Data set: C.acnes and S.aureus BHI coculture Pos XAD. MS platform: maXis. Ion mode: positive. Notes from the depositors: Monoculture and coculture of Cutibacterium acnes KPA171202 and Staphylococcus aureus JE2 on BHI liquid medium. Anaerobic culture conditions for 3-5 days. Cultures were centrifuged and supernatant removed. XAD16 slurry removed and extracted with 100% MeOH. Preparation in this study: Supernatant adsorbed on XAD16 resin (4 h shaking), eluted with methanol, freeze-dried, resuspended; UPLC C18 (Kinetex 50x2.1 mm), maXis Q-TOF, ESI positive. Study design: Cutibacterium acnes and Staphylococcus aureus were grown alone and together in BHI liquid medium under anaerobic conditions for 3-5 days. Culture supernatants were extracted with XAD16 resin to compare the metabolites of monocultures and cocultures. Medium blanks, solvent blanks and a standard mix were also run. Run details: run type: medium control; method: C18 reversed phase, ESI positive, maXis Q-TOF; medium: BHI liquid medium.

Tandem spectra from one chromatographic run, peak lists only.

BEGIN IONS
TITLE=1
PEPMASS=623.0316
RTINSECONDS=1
269.9372 43
289.9428 88
291.9390 45
331.9526 109
333.9498 48
351.9608 88
353.9581 46
393.9700 192
413.9754 143
415.9716 140
455.9868 189
457.9815 87
475.9942 226
477.9889 377
540.0056 999
541.0081 125
558.0156 332
623.0312 981
END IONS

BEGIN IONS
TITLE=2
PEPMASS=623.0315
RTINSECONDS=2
289.9415 64
290.9243 42
331.9521 100
351.9612 85
353.9544 47
373.9618 40
393.9696 224
413.9760 111
415.9709 125
455.9864 192
457.9806 58
475.9924 193
477.9886 375
540.0054 976
541.0064 109
558.0168 292
559.0232 40
623.0314 999
END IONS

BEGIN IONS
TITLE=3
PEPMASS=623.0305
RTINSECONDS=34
289.9415 73
290.9280 49
331.9539 132
351.9574 85
353.9529 51
393.9707 231
413.9766 142
415.9717 133
455.9870 208
457.9819 65
475.9920 230
477.9887 399
478.9808 56
540.0059 999
541.0079 115
558.0165 332
559.0200 50
623.0317 905
END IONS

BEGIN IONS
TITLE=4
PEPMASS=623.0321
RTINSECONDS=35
289.9424 89
331.9539 127
351.9593 102
353.9582 50
373.9638 46
393.9686 200
395.9648 56
413.9749 133
415.9706 154
455.9862 194
457.9846 78
475.9931 208
477.9904 404
540.0056 979
541.0088 134
558.0162 350
559.0162 48
623.0316 999
END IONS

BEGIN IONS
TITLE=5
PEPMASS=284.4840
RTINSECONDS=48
110.0694 999
111.0736 112
112.0857 82
129.0997 143
156.0745 736
162.1017 129
166.0586 73
185.1013 102
191.1264 90
207.1229 277
211.1175 915
212.1217 77
217.1080 150
228.1441 319
231.1214 124
235.1186 603
236.1200 80
253.1285 249
END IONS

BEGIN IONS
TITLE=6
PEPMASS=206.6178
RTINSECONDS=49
102.0503 43
110.0695 999
111.0703 117
112.0887 42
122.0706 56
129.1033 52
130.0464 89
136.0858 40
148.0483 54
156.0748 189
160.0906 51
166.0655 45
175.1030 53
175.1182 68
176.0801 83
176.1171 184
177.1174 41
END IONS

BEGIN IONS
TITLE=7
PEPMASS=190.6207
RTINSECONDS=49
105.9628 254
107.9596 52
110.0698 999
111.0686 67
129.0990 82
156.0746 406
176.1163 62
END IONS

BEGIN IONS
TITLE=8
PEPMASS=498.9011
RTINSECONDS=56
158.9623 922
191.0749 240
200.0409 64
219.0808 323
226.9500 999
430.2026 90
END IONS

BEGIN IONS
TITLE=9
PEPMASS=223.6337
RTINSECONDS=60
102.0540 109
110.0688 122
127.0848 52
129.1010 999
141.0662 115
159.0754 254
167.0948 61
175.1180 193
194.1317 106
195.0866 57
195.1119 110
197.1004 62
197.1297 109
201.0865 181
202.0897 57
205.0974 66
213.1238 138
222.1226 106
END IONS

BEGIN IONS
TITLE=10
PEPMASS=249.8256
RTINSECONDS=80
110.0700 495
112.0849 137
157.1059 116
162.1003 87
166.0592 134
176.1161 280
178.1325 191
183.1482 130
185.0937 71
217.1092 73
221.1372 103
226.1597 128
229.1561 204
231.1232 999
232.1268 151
234.1189 69
235.1212 109
237.1340 70
END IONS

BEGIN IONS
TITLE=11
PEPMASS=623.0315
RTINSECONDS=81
289.9413 55
331.9533 138
333.9497 44
351.9587 95
353.9529 47
393.9696 251
395.9673 57
413.9779 148
415.9729 124
455.9880 198
457.9833 57
475.9935 229
477.9884 402
478.9861 60
540.0065 978
541.0106 131
558.0167 286
623.0330 999
END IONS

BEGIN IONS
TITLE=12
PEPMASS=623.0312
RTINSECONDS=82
289.9415 73
290.9247 51
329.9581 50
331.9525 145
351.9582 117
393.9688 226
413.9761 146
415.9707 149
455.9871 184
457.9818 61
475.9935 270
477.9893 373
478.9868 53
540.0051 999
541.0081 118
558.0167 360
559.0179 45
623.0313 984
END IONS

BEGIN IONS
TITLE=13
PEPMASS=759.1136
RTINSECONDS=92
121.0629 380
122.0687 58
138.0947 45
622.0292 999
623.0316 133
END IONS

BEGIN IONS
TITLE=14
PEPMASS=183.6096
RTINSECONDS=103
110.0692 999
114.0521 83
156.0755 75
END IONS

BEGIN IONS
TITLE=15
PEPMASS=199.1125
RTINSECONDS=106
98.0621 41
110.0688 999
111.0727 69
124.1126 84
129.0953 42
141.1366 70
146.9631 40
154.0705 123
166.0603 81
169.1320 92
178.1314 64
181.1074 92
197.1272 197
END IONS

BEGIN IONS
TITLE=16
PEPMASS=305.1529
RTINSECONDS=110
112.0867 65
129.1010 47
136.0740 221
138.0650 55
155.1153 89
156.0749 44
173.1262 215
185.0936 125
201.1233 75
203.1028 123
207.0806 67
209.1021 133
227.1122 999
228.1161 129
244.1390 715
245.1445 81
END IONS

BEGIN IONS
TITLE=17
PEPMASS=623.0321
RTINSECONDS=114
269.9361 44
289.9387 72
331.9500 73
351.9602 70
353.9537 49
393.9692 228
411.9806 44
413.9770 158
415.9709 132
416.9564 40
455.9869 189
457.9862 48
475.9916 210
477.9875 385
540.0054 983
541.0090 80
558.0164 270
623.0309 999
END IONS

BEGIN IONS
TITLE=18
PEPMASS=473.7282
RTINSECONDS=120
129.1014 315
143.0814 121
143.1167 999
144.1184 107
171.0756 209
171.1103 113
177.0864 378
185.1261 138
186.1226 185
187.1073 235
226.1225 136
244.0894 134
299.1681 257
388.6774 142
396.1859 102
414.1912 196
430.1954 88
471.2184 89
END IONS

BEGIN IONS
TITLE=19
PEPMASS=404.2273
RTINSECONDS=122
110.0689 246
129.0994 197
147.0771 466
155.0783 89
159.0744 81
171.1516 81
226.1215 127
227.0996 297
231.1221 366
244.1270 999
245.1295 96
249.1334 131
266.1234 267
266.1580 199
299.1724 194
305.1414 81
323.1493 111
351.1354 94
END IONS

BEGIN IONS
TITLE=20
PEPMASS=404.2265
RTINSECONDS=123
110.0718 205
130.0470 129
147.0764 289
181.1315 118
186.0827 110
203.1031 88
217.0853 84
221.1303 158
227.0973 288
228.1012 88
231.1229 172
244.1267 999
249.1341 87
266.1227 184
266.1596 140
299.1717 93
323.1414 105
341.1711 83
END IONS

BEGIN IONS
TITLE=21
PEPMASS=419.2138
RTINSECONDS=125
127.0873 257
129.0999 110
155.0824 141
157.0956 112
171.0722 231
173.0878 119
175.1201 170
183.0825 158
187.1062 999
197.1005 290
201.1259 127
203.0980 165
211.1461 167
214.1279 313
228.1291 135
244.1294 100
356.2281 96
384.1949 283
END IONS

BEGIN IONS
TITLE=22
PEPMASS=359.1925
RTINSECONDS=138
116.0692 48
129.0990 98
130.0481 42
143.1164 218
147.0713 42
156.0730 50
183.1508 44
189.0856 999
190.0888 112
229.1216 49
231.0944 48
261.1390 43
END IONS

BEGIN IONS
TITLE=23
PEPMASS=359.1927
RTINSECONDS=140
130.0493 58
141.1001 57
143.1169 192
155.1173 40
171.0758 89
175.1183 81
183.1492 295
187.1428 57
189.0867 999
190.0909 99
201.1220 54
211.1024 42
215.1355 51
261.1393 56
END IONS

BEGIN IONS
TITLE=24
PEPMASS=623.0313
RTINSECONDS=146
269.9350 40
289.9438 74
291.9349 40
329.9597 40
331.9528 110
351.9571 56
393.9710 206
413.9769 90
415.9720 121
455.9880 180
457.9816 70
475.9955 188
477.9891 394
478.9866 55
540.0065 906
541.0059 117
558.0160 349
623.0327 999
END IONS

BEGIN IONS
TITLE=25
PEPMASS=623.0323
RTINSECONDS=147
289.9437 59
311.9459 45
331.9548 117
351.9603 92
353.9571 53
373.9608 54
393.9695 203
395.9627 62
413.9784 122
415.9718 131
455.9857 231
457.9816 52
475.9926 221
477.9888 376
540.0063 999
541.0051 101
558.0148 351
623.0330 958
END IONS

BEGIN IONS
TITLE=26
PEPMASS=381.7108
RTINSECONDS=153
119.0495 97
120.0798 66
129.1013 261
136.0736 999
137.0759 69
147.0425 97
181.0949 140
202.0877 48
211.1164 45
215.1386 402
222.1214 48
239.1122 85
239.1501 197
240.1343 184
257.1219 49
292.1316 73
367.2011 46
END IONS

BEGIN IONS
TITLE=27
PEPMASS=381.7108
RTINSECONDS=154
119.0464 80
129.1010 355
136.0745 999
137.0777 111
146.0915 42
147.0427 129
169.1332 43
181.0957 125
215.1379 412
216.1414 61
239.1133 77
239.1503 190
240.1322 227
257.1214 48
275.1025 42
292.1344 62
343.2318 67
367.2160 42
END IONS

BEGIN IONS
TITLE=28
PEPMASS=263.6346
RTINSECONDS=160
110.0697 999
138.0635 53
141.0653 52
143.1161 129
156.0743 80
166.0587 124
181.1078 71
209.1010 175
223.1554 45
227.1134 787
228.1148 106
234.1221 65
244.1650 53
245.1377 77
251.1508 85
END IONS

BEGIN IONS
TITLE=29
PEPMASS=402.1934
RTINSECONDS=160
129.0988 312
130.0479 304
148.0591 999
157.0960 264
173.0925 229
183.1467 251
197.1277 360
235.0906 741
240.0162 212
240.1339 553
245.0766 407
258.1422 284
327.1650 211
332.1430 459
344.1434 208
355.1634 291
356.1477 320
373.1785 378
END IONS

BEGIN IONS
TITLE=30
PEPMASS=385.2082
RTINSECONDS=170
102.0528 77
110.0690 116
127.0847 94
143.0805 383
143.1149 60
155.0816 273
169.1322 130
171.0739 245
174.1000 50
187.1043 77
215.1374 999
216.1417 157
226.1226 58
227.0337 65
254.1489 55
255.1295 59
272.1588 164
385.2048 51
END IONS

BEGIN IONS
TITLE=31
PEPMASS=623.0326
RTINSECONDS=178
289.9467 58
331.9530 101
351.9575 81
353.9484 42
373.9670 43
393.9712 183
413.9771 166
415.9726 138
455.9877 205
457.9847 58
475.9939 177
477.9884 404
478.9865 49
540.0053 999
541.0154 94
558.0145 333
559.0215 58
623.0306 878
END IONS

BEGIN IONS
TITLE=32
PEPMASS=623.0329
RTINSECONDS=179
289.9427 84
290.9275 73
309.9494 50
329.9590 50
331.9552 131
351.9622 95
393.9716 275
395.9661 52
413.9779 135
415.9729 165
455.9885 184
457.9805 74
475.9952 249
477.9895 391
540.0063 983
541.0087 118
558.0179 325
623.0328 999
END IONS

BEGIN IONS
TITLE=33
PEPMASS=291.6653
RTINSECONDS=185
110.0705 102
116.0680 87
129.0653 125
129.1014 535
131.0818 144
136.0721 139
169.1337 258
181.1334 82
195.1058 160
215.1366 795
216.1411 173
233.1319 89
240.1334 999
241.1342 232
247.1071 149
254.1526 214
261.0740 83
289.0653 128
END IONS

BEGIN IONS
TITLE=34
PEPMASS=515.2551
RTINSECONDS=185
110.0687 214
127.0831 89
129.1007 63
155.0795 306
156.0832 58
169.0927 105
183.1098 62
186.1226 172
205.0803 112
226.1562 56
244.1637 222
266.1631 60
270.1014 56
270.1891 303
284.1231 62
302.1338 999
303.1362 122
396.2156 60
END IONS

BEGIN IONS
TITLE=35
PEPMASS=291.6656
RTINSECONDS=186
111.0920 78
118.0851 88
129.1009 470
131.0829 125
136.0723 103
169.1304 115
181.1306 127
195.1135 199
209.1302 67
215.1388 999
221.0932 64
222.1192 74
240.1334 654
247.1042 80
248.1074 83
254.1500 124
271.0609 64
289.0698 130
END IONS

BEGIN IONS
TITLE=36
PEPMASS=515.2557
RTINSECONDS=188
129.1010 273
147.1105 96
155.0809 295
156.0834 75
171.0785 74
173.0934 72
186.1196 221
205.0808 184
226.1566 71
227.1533 87
228.0987 72
244.1333 86
244.1663 186
266.1566 131
270.1917 339
302.1343 999
303.1336 128
344.1475 168
END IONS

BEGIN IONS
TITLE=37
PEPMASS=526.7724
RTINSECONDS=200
110.0692 267
129.1021 99
178.1339 80
187.1030 67
203.1015 999
204.1034 83
223.1547 292
239.1504 67
240.1360 124
244.1311 72
244.1640 93
251.1477 144
270.1915 98
341.2173 126
361.1962 112
379.2026 87
501.2374 52
526.7708 49
END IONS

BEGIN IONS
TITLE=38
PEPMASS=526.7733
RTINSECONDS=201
110.0695 148
138.0623 49
152.0726 50
203.1022 999
204.1033 83
223.1532 269
227.1088 122
239.1463 84
240.1355 52
244.1338 68
244.1658 60
251.1471 161
301.1538 46
317.1515 54
341.2166 119
344.1645 48
361.1920 73
385.2120 57
END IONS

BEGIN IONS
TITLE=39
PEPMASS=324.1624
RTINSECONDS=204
112.0856 46
183.1478 82
200.1492 90
210.0893 45
213.0877 83
229.1540 93
255.1073 44
271.1498 42
272.1350 999
273.1378 101
END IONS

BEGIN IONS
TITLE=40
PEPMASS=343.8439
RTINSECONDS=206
110.0694 999
120.0787 182
127.0853 375
129.1004 295
130.0843 168
147.1110 276
155.0809 513
183.1464 117
217.1320 308
226.1519 132
240.1263 105
244.1635 713
245.1648 77
248.1494 79
266.1599 224
286.1784 82
288.1491 104
341.1831 210
END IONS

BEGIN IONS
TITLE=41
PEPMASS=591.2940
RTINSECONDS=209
110.0697 201
148.0573 61
157.0957 106
185.0912 274
223.1540 419
224.1561 48
235.0920 267
251.1492 226
314.1328 69
332.1434 999
333.1465 131
361.1978 127
379.2079 94
411.7252 56
424.7155 126
501.2331 52
582.2898 59
591.2934 226
END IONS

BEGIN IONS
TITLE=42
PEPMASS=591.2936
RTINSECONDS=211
110.0707 221
155.0779 95
157.0957 122
171.0757 108
185.0907 290
187.1085 101
203.1031 83
223.1542 509
235.0909 282
240.1265 74
244.1254 139
251.1506 265
332.1436 999
333.1462 162
361.1963 164
379.2042 89
430.2265 107
591.2864 107
END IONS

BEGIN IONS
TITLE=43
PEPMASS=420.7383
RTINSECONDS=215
110.0691 328
120.0775 152
129.1008 899
143.1160 130
157.1321 999
175.1170 127
185.1270 184
199.1072 199
209.0912 164
215.1385 133
217.1180 998
219.1220 127
226.1555 340
231.0966 150
240.1364 149
244.1289 121
247.1140 303
419.2074 172
END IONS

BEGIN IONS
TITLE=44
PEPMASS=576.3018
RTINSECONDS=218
110.0696 45
155.0898 56
183.1476 50
187.1058 46
217.1172 450
218.1203 41
235.1180 139
244.1268 52
266.1232 231
314.1701 999
315.1714 159
357.1755 72
363.1760 205
364.1791 52
419.7182 65
500.2371 76
573.3134 117
576.3040 64
END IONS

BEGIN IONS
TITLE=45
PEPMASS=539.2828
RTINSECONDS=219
127.0849 999
128.0872 75
155.0802 971
156.0825 93
171.0747 176
215.1379 960
216.1416 136
228.0962 95
250.1179 158
268.1286 246
272.1604 149
325.1501 296
385.2078 463
386.2119 87
482.2610 320
483.2630 99
521.2686 68
539.2861 564
END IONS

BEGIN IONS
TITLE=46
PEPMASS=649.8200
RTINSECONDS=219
195.1120 43
217.1167 320
221.1019 41
285.1001 88
314.1697 999
315.1742 176
363.1759 55
388.1674 85
388.6702 50
413.1600 99
493.2376 53
573.3122 77
646.3286 55
647.2720 42
647.3308 42
649.8154 76
END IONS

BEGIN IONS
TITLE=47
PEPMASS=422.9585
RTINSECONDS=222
129.1002 999
130.1028 75
183.1474 403
197.1281 52
210.1580 78
211.1435 180
217.1180 47
219.1320 105
228.1687 175
239.1482 54
256.1643 107
257.1943 46
268.1760 81
327.2362 82
361.7550 86
405.2703 45
414.2772 73
414.7786 47
END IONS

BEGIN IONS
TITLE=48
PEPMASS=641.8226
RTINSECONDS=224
217.1174 318
235.1174 60
269.1054 189
314.1695 999
315.1727 168
363.1761 103
380.1707 127
380.6714 41
397.1648 140
485.2389 79
485.7407 49
573.3136 84
631.2773 50
641.8212 130
END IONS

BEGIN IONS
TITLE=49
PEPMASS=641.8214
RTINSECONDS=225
183.1471 44
217.1171 355
218.1205 50
235.1173 69
269.1051 194
314.1703 999
315.1719 164
363.1767 91
380.1710 77
397.1645 134
485.2377 56
573.3148 90
631.2751 45
641.8217 71
END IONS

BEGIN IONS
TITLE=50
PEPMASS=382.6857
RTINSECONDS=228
129.1000 117
130.0848 68
147.1114 182
167.0803 349
173.0909 56
178.0485 145
185.0910 139
195.0754 299
196.0595 267
213.0861 93
217.1322 304
226.1539 140
244.1646 999
245.1275 98
245.1681 107
259.0740 139
264.1330 74
277.0845 54
END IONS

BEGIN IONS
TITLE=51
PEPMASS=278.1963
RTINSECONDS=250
110.0697 83
120.0791 88
129.1001 731
130.1047 52
136.0759 57
181.1319 41
183.1493 126
210.1595 167
211.1414 55
228.1698 262
229.1537 999
230.1559 115
251.1471 56
254.1497 124
256.1642 273
END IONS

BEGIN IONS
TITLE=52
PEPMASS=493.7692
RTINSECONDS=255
110.0693 436
120.0786 372
129.1001 413
136.0748 999
157.0943 287
165.0536 651
171.0762 368
182.0796 759
183.1473 835
187.1062 228
211.1424 465
217.1309 263
229.1543 441
239.1135 348
244.1655 292
245.1240 230
288.1521 307
478.2419 386
END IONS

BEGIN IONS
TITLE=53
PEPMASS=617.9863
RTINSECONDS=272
120.0794 114
157.0961 114
173.0910 504
183.1476 139
185.0907 373
211.1427 130
230.1126 165
244.1282 316
245.1293 115
280.1649 181
298.1749 999
299.1789 165
320.1591 470
341.1807 470
417.2491 340
418.2524 102
445.2441 886
446.2467 258
END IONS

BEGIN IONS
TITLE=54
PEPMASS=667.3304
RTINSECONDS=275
116.0691 271
185.0907 183
212.1023 596
217.1326 314
226.1542 160
227.1021 426
229.1539 941
230.1573 116
233.0949 327
245.1230 230
261.0897 133
326.1702 121
341.1809 110
440.2495 999
441.2493 276
479.7543 104
537.2877 180
537.7897 120
END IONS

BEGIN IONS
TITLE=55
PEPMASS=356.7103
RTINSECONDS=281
120.0789 132
136.0736 196
141.1011 188
152.0815 121
153.1006 234
167.1519 156
181.0955 184
183.1242 225
195.1481 148
199.1791 728
212.1519 116
217.1326 135
223.1194 188
229.1544 754
240.1450 999
241.1478 121
245.1862 200
337.1958 185
END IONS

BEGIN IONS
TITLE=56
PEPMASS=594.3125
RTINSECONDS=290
136.0738 66
183.1480 74
212.1022 85
215.1377 88
217.1324 79
230.1118 68
245.1126 999
246.1160 127
300.1184 71
307.1652 73
317.1448 181
337.2238 116
342.1796 186
365.2171 110
455.2656 202
456.2676 71
583.3246 266
584.3278 94
END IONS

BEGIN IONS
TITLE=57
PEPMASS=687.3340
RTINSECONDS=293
167.0798 43
212.1021 187
217.0811 182
229.1535 999
230.1565 129
288.1180 93
309.1443 46
343.1964 50
440.2492 257
441.2515 60
534.2192 127
647.3038 58
685.3660 83
END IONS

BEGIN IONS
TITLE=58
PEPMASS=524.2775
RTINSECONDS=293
120.0796 71
171.1481 834
172.1513 78
199.1425 309
217.1338 136
229.1525 109
245.1134 574
263.1381 259
342.1794 156
376.6833 336
377.1851 158
377.6847 68
425.2094 999
425.7097 452
426.2108 164
455.2640 140
472.2924 68
508.2384 187
END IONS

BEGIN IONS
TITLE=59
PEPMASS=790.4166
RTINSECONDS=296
120.0789 60
136.0739 57
155.0797 88
217.1324 59
229.1533 529
230.1566 66
233.1273 137
245.1265 76
261.1226 204
286.1746 246
383.2272 964
384.2304 204
408.1903 85
505.2428 61
530.2964 163
562.2661 60
627.3484 59
790.4151 999
END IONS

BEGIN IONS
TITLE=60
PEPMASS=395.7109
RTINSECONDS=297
120.0789 309
136.0738 756
155.0800 466
217.1321 874
218.1353 120
229.1532 999
230.1579 138
233.1279 639
245.1271 934
246.1287 138
261.1221 817
262.1253 134
286.1738 119
290.1485 185
302.1484 256
318.1460 363
383.2279 105
390.1800 143
END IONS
